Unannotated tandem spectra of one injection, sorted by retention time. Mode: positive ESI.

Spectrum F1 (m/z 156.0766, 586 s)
- Medium [5-20%]: 114.0662	156.0795
- Large [above 20% of base peak]: 110.0715	139.0738

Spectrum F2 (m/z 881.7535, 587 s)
- Medium [5-20%]: 603.5273	625.5117	121.1011	265.2514	109.1015	333.9457
- Large [above 20% of base peak]: 881.7522	577.5177	599.4992

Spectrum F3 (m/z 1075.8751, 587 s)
- Medium [5-20%]: 267.0892	281.1042	232.9960
- Large [above 20% of base peak]: 229.0012	601.4837	213.0065	247.0120	214.9855	769.6749	171.0138

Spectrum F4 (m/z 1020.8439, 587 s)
- Medium [5-20%]: 254.9993
- Large [above 20% of base peak]: 229.0011	601.4835	769.6753	247.0125	213.0066	214.9853	325.0769	240.9825	267.0903

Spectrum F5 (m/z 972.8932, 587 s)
- Medium [5-20%]: 197.0114	232.9948	449.2917	198.9908
- Large [above 20% of base peak]: 229.0012	937.8593	213.0061	214.9857	247.0113	435.2773

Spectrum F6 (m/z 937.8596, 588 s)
- Small [below 5%]: 230.9811
- Medium [5-20%]: 232.9962	197.0112	937.8531	198.9905	248.9904
- Large [above 20% of base peak]: 229.0011	214.9856	213.0063	247.0113

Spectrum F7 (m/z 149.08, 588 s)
- Small [below 5%]: 132.0555	121.1016
- Medium [5-20%]: 140.0814	108.0562	107.0606
- Large [above 20% of base peak]: 149.0819	122.0713	121.0285	105.0337	108.0684

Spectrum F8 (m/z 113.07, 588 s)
- Medium [5-20%]: 113.0597
- Large [above 20% of base peak]: 113.1074	113.0904	113.0712

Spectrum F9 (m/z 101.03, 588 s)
- Large [above 20% of base peak]: 101.0713	101.0349	101.1077

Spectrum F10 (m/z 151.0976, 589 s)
- Small [below 5%]: 105.0701	109.1013	109.0648
- Medium [5-20%]: 124.0870	134.0710	109.0762	107.0859
- Large [above 20% of base peak]: 151.0976	111.0793	110.0715

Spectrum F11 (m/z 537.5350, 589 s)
- Medium [5-20%]: 299.3049
- Large [above 20% of base peak]: 282.2786	281.2946

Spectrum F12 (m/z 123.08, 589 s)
- Small [below 5%]: 118.8488
- Large [above 20% of base peak]: 123.0794

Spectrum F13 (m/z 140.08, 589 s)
- Small [below 5%]: 111.0917	112.0870
- Medium [5-20%]: 123.0918	123.0556
- Large [above 20% of base peak]: 116.9720	140.0816	122.0713

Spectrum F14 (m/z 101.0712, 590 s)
- Large [above 20% of base peak]: 101.0713	101.0348	101.1076

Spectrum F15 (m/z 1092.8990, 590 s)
- Medium [5-20%]: 197.0106	171.0137
- Large [above 20% of base peak]: 229.0007	601.4836	769.6681	213.0064	267.0893	214.9853	281.1044	247.0114

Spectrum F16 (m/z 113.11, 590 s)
- Small [below 5%]: 104.8978
- Large [above 20% of base peak]: 113.1074

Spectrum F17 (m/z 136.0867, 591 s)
- Small [below 5%]: 109.0108	108.0562	107.0605	107.1255	128.0966
- Medium [5-20%]: 119.0605
- Large [above 20% of base peak]: 136.0867	109.0762

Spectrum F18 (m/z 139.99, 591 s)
- Small [below 5%]: 139.9873
- Medium [5-20%]: 123.0916	123.0554	111.0919
- Large [above 20% of base peak]: 116.9720	122.0713

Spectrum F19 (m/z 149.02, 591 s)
- Small [below 5%]: 132.0557	109.0638
- Medium [5-20%]: 121.0286	140.0814	108.0561	107.0605	108.0683
- Large [above 20% of base peak]: 149.0232	122.0713	105.0338

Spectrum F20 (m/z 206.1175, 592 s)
- Medium [5-20%]: 206.1172	164.0927	189.1131	163.0974	148.0867	165.1131
- Large [above 20% of base peak]: 191.1427

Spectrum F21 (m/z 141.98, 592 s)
- Small [below 5%]: 111.0917
- Medium [5-20%]: 100.0873	113.9639	125.1076	101.0713	100.9570
- Large [above 20% of base peak]: 100.0508	118.9675

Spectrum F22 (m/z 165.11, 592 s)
- Medium [5-20%]: 122.0714	111.0921	123.0919	123.0670	107.0607	125.0946	138.1027
- Large [above 20% of base peak]: 165.1133	124.0870	148.0866

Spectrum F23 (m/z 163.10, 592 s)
- Small [below 5%]: 110.0716	145.0643	119.0605
- Medium [5-20%]: 105.0338	123.0792	136.0867	146.0710	121.0756
- Large [above 20% of base peak]: 163.0976	122.0715

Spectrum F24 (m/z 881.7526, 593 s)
- Medium [5-20%]: 265.2525	135.1161	123.1178	149.1323	676.9449
- Large [above 20% of base peak]: 881.7556	577.5186	603.5377	599.4997	625.5132

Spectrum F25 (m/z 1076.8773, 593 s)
- Large [above 20% of base peak]: 229.0015	602.4857	247.0110	171.0137	214.9856	213.0062	267.0900	230.0021	254.9625	197.0113

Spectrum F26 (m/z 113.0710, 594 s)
- Medium [5-20%]: 113.0597
- Large [above 20% of base peak]: 113.1074	113.0903	113.0712

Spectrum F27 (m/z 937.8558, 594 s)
- Medium [5-20%]: 937.8653	232.9958	197.0114	198.9907	248.9910	435.2764
- Large [above 20% of base peak]: 229.0012	214.9855	213.0060	247.0117

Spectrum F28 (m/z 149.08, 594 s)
- Small [below 5%]: 132.0557
- Medium [5-20%]: 121.0285	108.0560	140.0816	107.0607	108.0681	131.0493
- Large [above 20% of base peak]: 149.0820	122.0713	105.0338

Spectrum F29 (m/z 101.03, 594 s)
- Large [above 20% of base peak]: 101.0713	101.0348	101.1076

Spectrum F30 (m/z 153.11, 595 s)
- Small [below 5%]: 112.0361	111.0802
- Medium [5-20%]: 111.0918	110.0716	117.9598	101.0116
- Large [above 20% of base peak]: 112.0871	153.1133	136.0869

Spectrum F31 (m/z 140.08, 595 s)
- Small [below 5%]: 111.0918	112.0871
- Medium [5-20%]: 123.0918	123.0553
- Large [above 20% of base peak]: 116.9721	140.0817	122.0713

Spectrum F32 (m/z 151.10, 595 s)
- Small [below 5%]: 109.1016	123.0798
- Medium [5-20%]: 124.0870	134.0712	109.0762	107.0858
- Large [above 20% of base peak]: 151.0977	111.0793	110.0715

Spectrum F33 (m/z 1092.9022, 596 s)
- Medium [5-20%]: 297.0978
- Large [above 20% of base peak]: 601.4853	229.0009	769.6768	213.0063	281.1057	247.0117	171.0138	435.2790	214.9855

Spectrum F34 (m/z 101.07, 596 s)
- Large [above 20% of base peak]: 101.0713	101.0349	101.1077

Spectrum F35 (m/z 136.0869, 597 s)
- Small [below 5%]: 109.0111	121.0634
- Medium [5-20%]: 119.0605
- Large [above 20% of base peak]: 136.0868	109.0762

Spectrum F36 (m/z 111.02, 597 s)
- Small [below 5%]: 111.0676	111.0556
- Medium [5-20%]: 110.0715
- Large [above 20% of base peak]: 111.0918

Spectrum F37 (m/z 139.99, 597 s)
- Small [below 5%]: 111.0920
- Medium [5-20%]: 123.0916	123.0554
- Large [above 20% of base peak]: 116.9720	122.0713

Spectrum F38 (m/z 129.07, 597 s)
- Small [below 5%]: 101.0714
- Medium [5-20%]: 111.0918	111.0807
- Large [above 20% of base peak]: 112.0953

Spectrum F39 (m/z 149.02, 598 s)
- Small [below 5%]: 109.0638	131.0493
- Medium [5-20%]: 121.0285	108.0560	140.0815	107.0606	108.0683
- Large [above 20% of base peak]: 149.0232	122.0714	105.0338

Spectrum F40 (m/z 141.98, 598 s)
- Small [below 5%]: 111.0917
- Medium [5-20%]: 100.0872	113.9638	125.1071	101.0710	100.9569
- Large [above 20% of base peak]: 100.0508	118.9675

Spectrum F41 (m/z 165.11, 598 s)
- Medium [5-20%]: 122.0714	123.0667	123.0918	125.0950	107.0606	111.0919	138.1022
- Large [above 20% of base peak]: 165.1134	124.0869	148.0866

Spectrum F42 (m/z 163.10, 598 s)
- Small [below 5%]: 145.0645	140.0818	120.0557
- Medium [5-20%]: 136.0868	123.0789	146.0712	121.0761
- Large [above 20% of base peak]: 163.0975	122.0713	105.0337

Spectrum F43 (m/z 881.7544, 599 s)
- Medium [5-20%]: 109.1015	123.1171	265.2509	111.1168	135.1165
- Large [above 20% of base peak]: 881.7526	577.5203	599.4988	625.5170	603.5338

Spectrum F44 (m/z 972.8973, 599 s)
- Medium [5-20%]: 232.9960	247.0115	197.0115	435.2774	198.9899	248.9908
- Large [above 20% of base peak]: 229.0012	937.8607	214.9854	213.0065

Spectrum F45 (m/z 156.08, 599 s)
- Small [below 5%]: 139.1227
- Medium [5-20%]: 114.0663	156.0795
- Large [above 20% of base peak]: 110.0715	139.0739

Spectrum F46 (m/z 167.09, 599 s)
- Small [below 5%]: 149.0233	138.1025
- Medium [5-20%]: 109.0763	126.1026	124.0871	111.0920	110.0840
- Large [above 20% of base peak]: 125.0822	150.1025	167.0918

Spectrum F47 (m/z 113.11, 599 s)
- Medium [5-20%]: 113.0838
- Large [above 20% of base peak]: 113.1074	113.0904	113.0712

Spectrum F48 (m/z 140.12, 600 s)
- Small [below 5%]: 111.0921	123.0553
- Medium [5-20%]: 123.0917
- Large [above 20% of base peak]: 116.9720	122.0713	140.1177

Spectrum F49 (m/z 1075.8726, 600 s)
- Medium [5-20%]: 197.0112	254.9620
- Large [above 20% of base peak]: 229.0008	601.4862	213.0061	214.9851	769.6683	171.0138	325.0769	247.0107

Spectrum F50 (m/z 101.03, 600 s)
- Large [above 20% of base peak]: 101.0713	101.0349	101.1075

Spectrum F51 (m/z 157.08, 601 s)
- Medium [5-20%]: 133.9746	111.0746	139.1116	111.0920
- Large [above 20% of base peak]: 115.9642

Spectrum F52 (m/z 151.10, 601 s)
- Small [below 5%]: 109.0647
- Medium [5-20%]: 124.0869	134.0712	109.0762	107.0857
- Large [above 20% of base peak]: 151.0975	111.0793	110.0715

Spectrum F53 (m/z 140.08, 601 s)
- Small [below 5%]: 111.0919	123.0554
- Medium [5-20%]: 123.0917
- Large [above 20% of base peak]: 116.9720	140.0816	122.0713

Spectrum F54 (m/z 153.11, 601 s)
- Small [below 5%]: 111.0802	135.9700
- Medium [5-20%]: 111.0919	110.0715	117.9598	101.0111	112.0358
- Large [above 20% of base peak]: 112.0872	153.1133	136.0868

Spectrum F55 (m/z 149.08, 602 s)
- Medium [5-20%]: 140.0819	108.0683	107.0607	108.0562	132.0558	121.1009
- Large [above 20% of base peak]: 149.0820	122.0713	105.0337	121.0285

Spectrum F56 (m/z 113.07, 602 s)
- Medium [5-20%]: 113.0836	113.0597
- Large [above 20% of base peak]: 113.1074	113.0904	113.0713

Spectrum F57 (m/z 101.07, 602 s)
- Medium [5-20%]: 101.0791
- Large [above 20% of base peak]: 101.0713	101.0349	101.1076

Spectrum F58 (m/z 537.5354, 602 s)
- Medium [5-20%]: 299.3051
- Large [above 20% of base peak]: 282.2786	281.2944

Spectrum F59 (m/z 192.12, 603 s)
- Large [above 20% of base peak]: 151.0974	110.0715	175.0979	152.1051	111.0794	109.0763	150.1023	112.0872	134.0710	124.0868

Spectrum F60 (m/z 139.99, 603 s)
- Small [below 5%]: 139.9877	111.0919	112.0873
- Medium [5-20%]: 123.0917	123.0549
- Large [above 20% of base peak]: 116.9720	122.0713

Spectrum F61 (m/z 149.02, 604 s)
- Small [below 5%]: 132.0553	121.1013
- Medium [5-20%]: 121.0285	140.0817	108.0685	108.0560	107.0606
- Large [above 20% of base peak]: 149.0232	122.0713	105.0338

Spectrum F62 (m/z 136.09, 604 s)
- Small [below 5%]: 107.0607	121.0642	108.0559
- Medium [5-20%]: 119.0604
- Large [above 20% of base peak]: 136.0868	109.0762

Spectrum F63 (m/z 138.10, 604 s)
- Small [below 5%]: 110.0714	115.0504	120.0558	107.0609	111.0553	109.0763
- Medium [5-20%]: 111.0918
- Large [above 20% of base peak]: 138.1023	121.0761

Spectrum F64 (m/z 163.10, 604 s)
- Small [below 5%]: 110.0714	140.0815	145.0646
- Medium [5-20%]: 123.0793	105.0338	136.0869	146.0707	121.0759
- Large [above 20% of base peak]: 163.0975	122.0714

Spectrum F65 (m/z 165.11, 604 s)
- Medium [5-20%]: 122.0713	123.0667	125.0951	123.0916	107.0609	111.0917	138.1026
- Large [above 20% of base peak]: 165.1135	124.0869	148.0866

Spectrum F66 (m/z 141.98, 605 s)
- Small [below 5%]: 101.0713	111.0917	112.0872
- Medium [5-20%]: 113.9638	125.1073	100.9570
- Large [above 20% of base peak]: 100.0508	118.9674	100.0872

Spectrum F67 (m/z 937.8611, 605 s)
- Small [below 5%]: 435.2755
- Medium [5-20%]: 937.8630	232.9951	198.9904	230.9802
- Large [above 20% of base peak]: 229.0008	214.9859	213.0061	247.0110	197.0117

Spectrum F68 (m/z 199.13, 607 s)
- Small [below 5%]: 148.1181	105.0272
- Medium [5-20%]: 158.1538	153.1131
- Large [above 20% of base peak]: 199.1305	100.0760	111.1171

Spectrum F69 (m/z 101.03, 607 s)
- Large [above 20% of base peak]: 101.0713	101.0349	101.1076

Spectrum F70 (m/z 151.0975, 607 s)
- Medium [5-20%]: 124.0868	134.0711	109.0761	107.0857
- Large [above 20% of base peak]: 151.0976	111.0793	110.0715

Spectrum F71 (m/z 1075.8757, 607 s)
- Medium [5-20%]: 267.0891	325.0773
- Large [above 20% of base peak]: 229.0012	601.4850	214.9857	213.0068	769.6705	232.9964	281.1047	247.0123

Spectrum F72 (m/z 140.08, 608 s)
- Medium [5-20%]: 123.0917	111.0918	123.0554
- Large [above 20% of base peak]: 116.9721	140.0817	122.0713

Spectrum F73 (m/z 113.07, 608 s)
- Medium [5-20%]: 113.0597
- Large [above 20% of base peak]: 113.1075	113.0903	113.0713

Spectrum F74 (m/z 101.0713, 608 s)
- Medium [5-20%]: 101.0792
- Large [above 20% of base peak]: 101.0713	101.0349	101.1077

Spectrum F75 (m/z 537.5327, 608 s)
- Medium [5-20%]: 299.3051
- Large [above 20% of base peak]: 282.2784	281.2944

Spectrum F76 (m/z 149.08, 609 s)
- Medium [5-20%]: 140.0815	108.0558	107.0606	108.0684	132.0556	121.1012
- Large [above 20% of base peak]: 149.0819	122.0713	121.0284	105.0337

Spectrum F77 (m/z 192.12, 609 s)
- Medium [5-20%]: 150.1024	134.0711	109.0765
- Large [above 20% of base peak]: 192.1237	151.0975	110.0716	175.0979	152.1056	111.0792	112.0872

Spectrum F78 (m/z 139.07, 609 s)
- Small [below 5%]: 136.8686
- Medium [5-20%]: 113.9637	122.0964	115.9643	111.0792
- Large [above 20% of base peak]: 122.0714	121.0282	116.9719	121.1011	112.0871

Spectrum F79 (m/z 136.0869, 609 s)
- Small [below 5%]: 109.0111	107.0602	121.0631	104.8457	121.1013	124.0448
- Medium [5-20%]: 119.0604
- Large [above 20% of base peak]: 136.0867	109.0763

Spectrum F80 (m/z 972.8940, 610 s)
- Small [below 5%]: 230.9814
- Medium [5-20%]: 197.0122	232.9959	435.2771	198.9905
- Large [above 20% of base peak]: 229.0011	937.8580	214.9856	213.0063	247.0111

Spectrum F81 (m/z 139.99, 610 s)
- Small [below 5%]: 111.0918	112.0871
- Medium [5-20%]: 123.0916	123.0554
- Large [above 20% of base peak]: 116.9720	122.0713

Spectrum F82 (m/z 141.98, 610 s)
- Small [below 5%]: 112.0867	111.0919
- Medium [5-20%]: 100.0872	113.9637	125.1073	101.0710	100.9570
- Large [above 20% of base peak]: 100.0508	118.9675

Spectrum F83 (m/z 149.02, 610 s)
- Small [below 5%]: 131.0490	132.0555
- Medium [5-20%]: 121.0285	140.0817	108.0560	108.0682	107.0605
- Large [above 20% of base peak]: 149.0232	122.0713	105.0337

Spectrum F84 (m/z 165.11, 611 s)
- Medium [5-20%]: 122.0714	123.0664	125.0949	123.0918	111.0917	107.0603	137.0595
- Large [above 20% of base peak]: 165.1134	124.0869	148.0866

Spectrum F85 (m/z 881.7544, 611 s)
- Small [below 5%]: 135.1165	685.6050
- Medium [5-20%]: 265.2514	121.1009	671.6715
- Large [above 20% of base peak]: 881.7521	577.5159	599.5009	603.5345	625.5106

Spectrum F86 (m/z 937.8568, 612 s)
- Small [below 5%]: 230.9803	248.9914
- Medium [5-20%]: 937.8563	232.9960	198.9900
- Large [above 20% of base peak]: 229.0009	214.9849	213.0060	247.0113	197.0115

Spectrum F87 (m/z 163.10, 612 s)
- Small [below 5%]: 140.0813	120.0555
- Medium [5-20%]: 123.0791	105.0337	121.0762	146.0711	110.0713
- Large [above 20% of base peak]: 163.0974	122.0713	136.0867

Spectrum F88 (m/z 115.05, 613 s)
- Large [above 20% of base peak]: 115.0504	115.0949	115.0868	115.0753	115.1232

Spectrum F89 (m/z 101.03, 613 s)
- Large [above 20% of base peak]: 101.0713	101.0349	101.1077

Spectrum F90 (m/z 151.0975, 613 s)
- Small [below 5%]: 107.0856	109.1013
- Medium [5-20%]: 124.0869	134.0709	109.0762
- Large [above 20% of base peak]: 151.0976	111.0792	110.0714

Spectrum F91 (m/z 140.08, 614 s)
- Small [below 5%]: 123.0553	111.0918
- Medium [5-20%]: 123.0919
- Large [above 20% of base peak]: 116.9720	140.0816	122.0713

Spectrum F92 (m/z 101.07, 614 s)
- Large [above 20% of base peak]: 101.0712	101.0348	101.1076

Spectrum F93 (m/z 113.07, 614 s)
- Medium [5-20%]: 113.0597	113.0838
- Large [above 20% of base peak]: 113.1075	113.0904	113.0713

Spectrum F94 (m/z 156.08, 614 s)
- Medium [5-20%]: 114.0665	156.0796
- Large [above 20% of base peak]: 110.0715	139.0738

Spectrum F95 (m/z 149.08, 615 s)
- Small [below 5%]: 131.0483	132.0558
- Medium [5-20%]: 140.0817	108.0684	107.0606	108.0558
- Large [above 20% of base peak]: 149.0819	122.0712	105.0337	121.0284

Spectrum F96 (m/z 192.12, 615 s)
- Medium [5-20%]: 149.0818
- Large [above 20% of base peak]: 151.0975	110.0714	175.0979	111.0794	152.1053	109.0764	150.1019	112.0872	134.0710

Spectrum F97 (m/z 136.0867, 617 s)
- Small [below 5%]: 121.0641	109.0109	107.0603
- Medium [5-20%]: 119.0605
- Large [above 20% of base peak]: 136.0867	109.0762

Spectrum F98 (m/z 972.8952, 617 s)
- Medium [5-20%]: 232.9959	197.0108	198.9903	435.2772	449.2921
- Large [above 20% of base peak]: 229.0010	937.8608	213.0061	214.9856	247.0105

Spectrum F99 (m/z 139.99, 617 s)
- Small [below 5%]: 139.9879	111.0918	112.0869
- Medium [5-20%]: 123.0916	123.0551
- Large [above 20% of base peak]: 116.9720	122.0713

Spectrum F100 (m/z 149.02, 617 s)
- Small [below 5%]: 132.0556	109.0636
- Medium [5-20%]: 105.0337	140.0818	121.0285	108.0560	107.0606	108.0684
- Large [above 20% of base peak]: 149.0231	122.0713

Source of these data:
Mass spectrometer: qExactive
Method: C18 reversed phase, positive mode, QExactive, data-dependent MS/MS
Run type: blank
Study: Fermentation Festival Samples GNPS
Tags: Fermentation
